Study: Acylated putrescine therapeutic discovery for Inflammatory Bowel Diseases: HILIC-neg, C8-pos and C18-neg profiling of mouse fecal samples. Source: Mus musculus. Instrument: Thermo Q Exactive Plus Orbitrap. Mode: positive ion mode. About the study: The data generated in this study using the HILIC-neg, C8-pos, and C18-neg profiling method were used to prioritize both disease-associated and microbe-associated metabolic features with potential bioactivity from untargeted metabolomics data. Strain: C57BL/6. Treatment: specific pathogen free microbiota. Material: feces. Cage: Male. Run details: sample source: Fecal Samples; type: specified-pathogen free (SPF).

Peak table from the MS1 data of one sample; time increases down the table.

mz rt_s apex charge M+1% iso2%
413.266 251 3.8e5 1 27 -
367.331 251 4.5e5 1 22 -
267.195 251 3.9e5 - - -
804.567 252 2.0e6 1 52 15
285.206 252 1.5e6 - - -
499.375 252 5.6e5 1 34 -
521.366 252 1.4e6 2 56 -
494.420 252 6.8e5 1 39 -
477.340 252 1.7e6 2 49 -
565.392 252 6.4e5 2 63 -
499.353 252 1.9e6 2 46 -
455.327 252 1.8e6 2 46 -
402.787 252 1.5e6 2 47 -
433.313 252 1.2e6 2 51 -
946.527 253 1.0e6 1 61 18
543.379 253 1.0e6 2 62 -
309.242 253 4.2e5 1 21 -
247.226 253 5.0e5 - - -
353.279 253 3.8e5 - - -
582.342 253 9.7e5 1 38 13
340.282 253 9.4e5 1 23 -
326.268 253 8.2e5 1 20 -
291.252 253 4.7e5 1 23 -
354.336 254 2.0e6 - - -
257.211 254 1.3e6 1 16 -
599.368 254 1.2e6 1 39 9
351.252 254 9.4e5 - - -
275.221 254 8.6e5 1 16 -
346.979 254 5.6e5 1 15 18
329.211 254 3.5e5 - - -
457.304 254 6.4e5 1 29 -
273.206 254 5.7e5 1 18 -
604.324 254 3.5e5 - - -
235.205 255 5.0e5 1 18 -
310.237 255 2.0e6 1 20 -
253.216 255 1.1e6 1 17 -
367.245 255 4.4e5 - - -
469.325 256 3.8e5 2 60 -
357.146 256 5.2e5 1 21 -
335.164 256 8.4e5 1 18 -
355.339 256 5.2e5 - - -
366.300 257 7.1e5 1 25 -
342.336 257 8.3e5 1 23 -
440.357 257 4.2e5 - - -
396.331 257 3.6e5 - - -
304.248 257 1.7e6 - - -
437.373 257 1.4e6 1 28 -
459.356 257 4.7e5 1 45 -
484.384 257 4.1e5 1 25 -
309.203 257 3.7e5 - - -
416.267 257 3.7e5 - - -
528.409 257 3.7e5 1 30 -
572.435 257 3.6e5 1 35 -
258.242 258 1.2e6 1 14 -
467.384 258 4.7e5 - - -
280.224 258 3.6e5 - - -
393.307 258 6.6e5 1 24 -
459.310 258 3.7e5 - - -
371.326 259 2.0e6 1 23 -
431.808 259 7.5e5 - - -
404.337 259 4.3e5 - - -
380.336 259 3.8e5 - - -
355.284 259 1.8e6 - - -
572.400 259 1.3e6 2 51 -
550.888 259 9.0e5 1 11 -
594.412 259 7.8e5 2 61 -
460.293 259 7.3e5 1 23 -
403.232 259 4.3e5 1 26 -
863.612 259 4.0e5 - - -
484.347 259 1.8e6 2 59 -
483.308 259 1.2e6 - - -
528.875 259 8.9e5 2 36 -
506.361 259 1.8e6 2 57 -
284.331 259 1.7e6 1 22 -
373.294 259 8.0e5 1 21 -
374.362 259 4.7e5 1 34 -
602.899 259 4.1e5 2 54 -
462.334 260 1.4e6 1 20 -
287.221 260 1.1e6 1 18 -
528.374 260 1.7e6 - - -
550.387 260 1.4e6 1 26 -
862.608 260 8.2e5 - - -
398.326 260 8.0e5 - - -
504.319 260 7.5e5 1 27 -
424.363 260 5.5e5 1 27 -
484.311 260 4.1e5 - - -
374.343 260 3.9e5 1 25 -
432.309 260 3.6e5 - - -
390.321 260 1.1e6 1 26 -
375.253 260 7.4e5 1 34 -
462.836 260 7.3e5 - - -
392.277 260 4.4e5 1 34 -
397.235 260 4.3e5 - - -
368.258 260 4.1e5 - - -
356.288 260 4.0e5 - - -
468.389 261 7.9e5 1 24 -
548.346 261 4.2e5 1 34 -
394.329 262 1.5e6 1 22 -
501.354 262 1.3e6 1 34 -
512.415 262 4.6e5 1 34 -
443.351 262 5.1e5 - - -
497.323 263 1.5e6 1 33 -
451.389 264 4.3e5 1 35 -
297.082 264 3.7e5 - - -
498.345 265 3.6e5 - - -
326.377 265 1.0e6 1 25 -
454.301 265 4.5e5 - - -
439.320 266 6.8e5 - - -
457.330 266 9.3e5 1 30 -
299.221 266 6.1e5 1 18 -
475.341 266 4.1e5 - - -
339.268 266 1.7e6 1 31 -
453.297 266 1.4e6 - - -
413.304 266 8.8e5 1 25 -
518.323 266 8.3e5 1 28 -
451.352 266 7.5e5 - - -
328.266 266 7.5e5 - - -
346.277 266 6.0e5 1 23 -
448.341 266 5.9e5 1 24 -
483.269 266 4.6e5 1 41 -
308.294 266 4.6e5 - - -
713.531 266 1.2e6 1 50 14
628.363 266 1.1e6 1 45 -
691.550 266 1.0e6 1 40 12
311.257 266 9.2e5 1 20 -
711.516 266 8.0e5 1 48 -
631.920 266 5.3e5 - - -
261.221 266 4.6e5 - - -
370.331 267 1.1e6 1 22 -
346.331 267 6.0e5 1 24 -
314.268 267 5.0e5 1 21 -
393.299 267 4.7e5 1 24 -
623.407 267 3.5e5 1 40 -
440.276 267 4.2e5 - - -
469.844 267 1.3e6 - - -
402.357 267 1.7e6 1 26 -
579.407 267 1.7e6 2 70 -
601.420 267 1.3e6 1 28 -
328.284 267 1.0e6 - - -
298.274 267 5.9e5 1 26 -
514.372 267 4.2e5 - - -
583.255 267 4.1e5 1 47 -
557.395 268 1.7e6 2 64 -
300.261 268 1.0e6 1 12 -
245.226 268 9.5e5 - - -
623.433 268 7.5e5 2 64 -
389.268 268 5.1e5 1 25 -
513.369 268 1.7e6 2 58 -
372.347 268 1.4e6 - - -
491.355 268 1.2e6 - - -
272.258 268 1.0e6 1 18 -
601.922 268 7.6e5 2 47 -
529.457 268 4.2e5 1 32 -
920.650 268 4.2e5 1 47 -
344.352 269 1.1e6 - - -
330.300 269 1.0e6 - - -
491.857 269 7.7e5 2 33 -
534.322 269 4.3e5 - - -
373.350 269 4.2e5 - - -
284.294 269 9.3e5 1 20 -
294.240 269 3.7e5 1 18 -
434.362 270 5.6e5 - - -
635.455 270 8.0e5 1 23 -
429.297 270 7.8e5 1 30 -
653.933 270 4.9e5 2 63 -
345.229 270 4.0e5 - - -
291.195 270 3.9e5 1 20 -
504.380 271 8.1e5 1 15 -
398.298 271 4.8e5 - - -
473.324 271 4.8e5 - - -
227.127 271 3.8e5 - - -
441.320 271 5.6e5 1 26 -
397.294 271 1.9e6 - - -
481.365 271 1.7e6 1 35 -
228.232 271 1.5e6 - - -
387.289 271 6.7e5 1 27 -
409.331 271 5.3e5 - - -
344.225 272 2.0e6 - - -
423.362 272 1.3e6 - - -
409.271 272 1.0e6 1 28 -
371.162 272 4.0e5 1 24 -
694.447 272 3.6e5 1 58 -
331.224 272 6.0e5 1 21 -
369.278 272 3.8e5 - - -
394.329 272 1.4e6 1 28 -
349.180 272 6.0e5 1 21 -
431.312 272 1.2e6 1 26 -
237.163 272 4.1e5 - - -
527.366 272 3.9e5 2 42 -
312.326 273 1.8e6 1 25 -
368.315 273 6.8e5 1 26 -
390.297 273 5.5e5 1 25 -
360.362 274 4.3e5 1 29 -
400.342 274 1.1e6 1 21 -
465.297 274 6.8e5 - - -
766.530 274 3.5e5 - - -
322.274 274 1.2e6 1 22 -
678.478 274 1.1e6 1 41 11
722.504 274 6.2e5 - - -
344.255 274 5.8e5 1 22 -
592.432 274 3.7e5 - - -
328.320 275 1.3e6 1 22 -
296.219 275 7.2e5 - - -
363.289 275 7.1e5 1 25 -
385.271 275 5.5e5 1 25 -
661.443 275 3.7e5 - - -
449.153 275 5.2e5 - - -
401.268 275 7.8e5 1 24 -
710.442 275 4.3e5 1 47 -
482.323 275 3.7e5 - - -
309.240 275 3.6e5 1 19 -
498.363 276 2.0e6 1 18 -
660.941 276 5.3e5 - - -
439.356 276 4.2e5 1 29 -
492.404 276 6.3e5 1 30 -
457.367 276 4.1e5 1 17 -
652.454 277 6.1e5 2 71 -
251.046 277 1.8e6 1 10 -
630.441 277 1.0e6 2 70 -
586.415 278 1.6e6 2 63 -
608.428 278 1.4e6 1 28 -
564.402 278 1.8e6 2 61 -
542.389 278 1.7e6 2 61 -
608.930 278 1.0e6 - - -
379.284 279 1.2e6 1 21 -
520.376 279 1.0e6 2 61 -
455.313 279 4.9e5 - - -
295.226 279 9.0e5 1 19 -
682.954 279 6.4e5 2 62 -
409.342 279 3.7e5 - - -
498.865 279 7.5e5 - - -
391.224 280 8.1e5 1 28 36
539.320 280 7.9e5 - - -
269.247 280 5.6e5 - - -
443.315 280 5.0e5 - - -
444.322 280 4.6e5 - - -
410.306 280 3.8e5 - - -
341.208 280 1.5e6 - - -
476.373 280 7.9e5 1 35 -
685.482 280 7.8e5 1 38 -
401.246 280 4.9e5 1 22 -
261.221 280 2.1e6 1 19 -
335.258 280 2.1e6 1 19 -
396.291 280 8.2e5 - - -
229.216 280 7.8e5 1 14 -
445.331 280 6.8e5 1 30 -
387.205 280 5.4e5 1 14 12
243.210 280 4.4e5 - - -
538.317 280 1.8e6 - - -
334.295 280 1.5e6 1 26 -
384.310 280 1.2e6 1 26 -
360.291 280 1.0e6 1 24 -
635.466 280 8.5e5 1 35 -
630.511 280 5.8e5 1 41 -
680.526 280 4.1e5 1 43 -
671.537 280 3.6e5 1 43 -
346.275 281 1.3e6 1 25 -
409.331 281 3.9e5 - - -
327.240 281 1.0e6 1 11 23
351.231 281 7.1e5 1 19 -
263.237 281 5.0e5 - - -
384.259 281 3.9e5 - - -
542.321 282 2.0e6 1 28 6
625.501 282 8.3e5 1 43 -
350.303 282 4.6e5 - - -
310.310 282 3.8e5 - - -
247.242 282 1.5e6 1 22 -
379.237 282 8.7e5 1 31 -
301.273 282 6.6e5 1 21 -
536.338 282 5.8e5 1 29 -
380.337 283 1.6e6 - - -
478.292 283 1.3e6 1 27 -
332.315 283 1.2e6 1 24 -
345.237 283 5.7e5 1 20 -
556.387 283 4.7e5 2 57 -
227.200 283 3.6e5 - - -
426.357 284 1.3e6 1 33 7
472.363 284 7.0e5 - - -
666.449 284 4.1e5 1 26 -
456.332 284 4.0e5 - - -
544.346 285 2.0e6 - - -
275.258 285 9.9e5 - - -
528.312 285 1.7e6 1 33 7
483.381 285 3.6e5 1 37 -
337.201 285 1.3e6 1 24 -
511.286 285 4.5e5 - - -
527.316 285 4.2e5 - - -
644.494 285 4.1e5 1 41 -
569.339 285 3.8e5 1 37 -
556.441 285 1.2e6 1 32 7
479.313 285 1.1e6 1 34 -
336.310 285 8.0e5 1 21 -
428.337 285 7.6e5 1 30 -
600.468 285 7.4e5 1 30 -
319.284 285 7.1e5 - - -
363.310 285 7.1e5 - - -
523.245 285 5.1e5 1 36 -
545.349 285 4.6e5 - - -
381.340 285 3.6e5 - - -
512.415 286 1.8e6 1 32 -
689.962 286 5.4e5 2 76 -
329.268 286 5.0e5 1 24 -
487.339 286 4.4e5 1 30 -
358.241 287 1.4e6 1 22 -
286.274 287 1.0e6 1 19 -
351.250 287 9.5e5 1 21 -
637.951 287 7.9e5 1 17 -
681.475 287 5.4e5 2 81 -
659.463 287 9.2e5 2 70 -
308.256 287 4.7e5 1 23 -
421.340 287 3.7e5 1 26 -
237.075 287 9.1e5 - - -
399.358 287 8.0e5 - - -
616.440 287 3.7e5 - - -
365.305 288 1.1e6 1 26 -
312.362 288 6.6e5 1 21 -
711.975 288 5.8e5 - - -
387.287 288 4.5e5 1 24 -
615.437 288 1.4e6 2 70 -
637.450 288 1.3e6 1 28 -
421.310 288 5.1e5 - - -
481.329 288 1.4e6 1 31 -
527.384 288 8.4e5 2 61 -
593.424 289 1.7e6 2 63 -
549.899 289 5.3e5 - - -
441.336 289 3.6e5 1 36 -
712.477 289 4.3e5 2 50 -
571.411 289 1.5e6 2 65 -
549.397 289 8.9e5 - - -
449.154 289 4.8e5 - - -
238.067 290 4.1e5 - - -
358.331 290 4.0e5 1 25 -
410.374 291 3.7e5 1 22 -
382.342 291 6.0e5 1 22 -
374.303 292 1.8e6 1 22 -
390.278 292 4.9e5 - - -
669.554 292 3.8e5 1 51 -
501.355 292 6.8e5 - - -
362.245 292 6.5e5 - - -
314.341 293 1.2e6 1 23 -
585.408 293 4.3e5 1 24 -
695.470 293 3.7e5 2 93 -
457.328 294 2.0e6 1 29 -
408.344 294 8.7e5 1 29 -
417.336 294 5.5e5 1 28 -
614.483 294 3.7e5 - - -
376.318 294 9.8e5 - - -
307.263 295 1.1e6 1 22 -
280.263 295 8.6e5 - - -
718.983 295 5.8e5 2 76 -
369.383 295 5.1e5 1 31 -
339.250 295 1.9e6 1 20 -
417.278 296 4.0e5 - - -
421.272 297 1.3e6 1 33 -
392.313 297 5.1e5 - - -
283.263 297 1.1e6 1 25 -
421.335 297 1.1e6 1 15 -
439.382 297 5.6e5 1 25 -
374.362 297 5.6e5 1 22 -
440.240 297 4.0e5 - - -
693.526 297 3.7e5 - - -
738.532 297 1.8e6 - - -
644.457 297 1.2e6 - - -
736.579 297 1.2e6 - - -
776.603 297 8.9e5 - - -
334.294 297 8.8e5 - - -
504.315 297 8.5e5 1 32 -
453.252 297 7.0e5 - - -
455.315 297 6.5e5 1 30 -
416.317 297 5.3e5 - - -
509.270 297 5.0e5 - - -
710.496 297 5.0e5 - - -
696.557 297 3.7e5 1 63 -
438.394 297 3.5e5 1 38 40
666.470 297 1.2e6 - - -
748.589 297 1.0e6 1 59 15
507.224 297 8.0e5 1 31 -
483.408 297 4.2e5 - - -
403.304 297 4.0e5 - - -
465.000 297 3.6e5 - - -
439.236 298 1.4e6 - - -
445.253 298 1.2e6 1 25 -
265.252 298 1.0e6 - - -
793.512 298 4.8e5 1 58 -
774.603 298 4.2e5 - - -
732.511 298 3.5e5 - - -
397.310 298 1.7e6 - - -
775.600 298 1.6e6 - - -
381.280 298 5.6e5 1 26 -
521.239 298 4.5e5 - - -
688.483 298 8.7e5 2 70 -
740.995 298 6.6e5 2 82 -
570.457 298 5.6e5 1 33 -
710.998 298 4.3e5 2 52 -
469.292 298 4.1e5 - - -
732.546 298 1.0e6 - - -
600.933 298 9.1e5 2 45 -
755.501 298 5.4e5 1 42 -
667.473 298 5.1e5 - - -
717.547 298 4.9e5 1 61 -
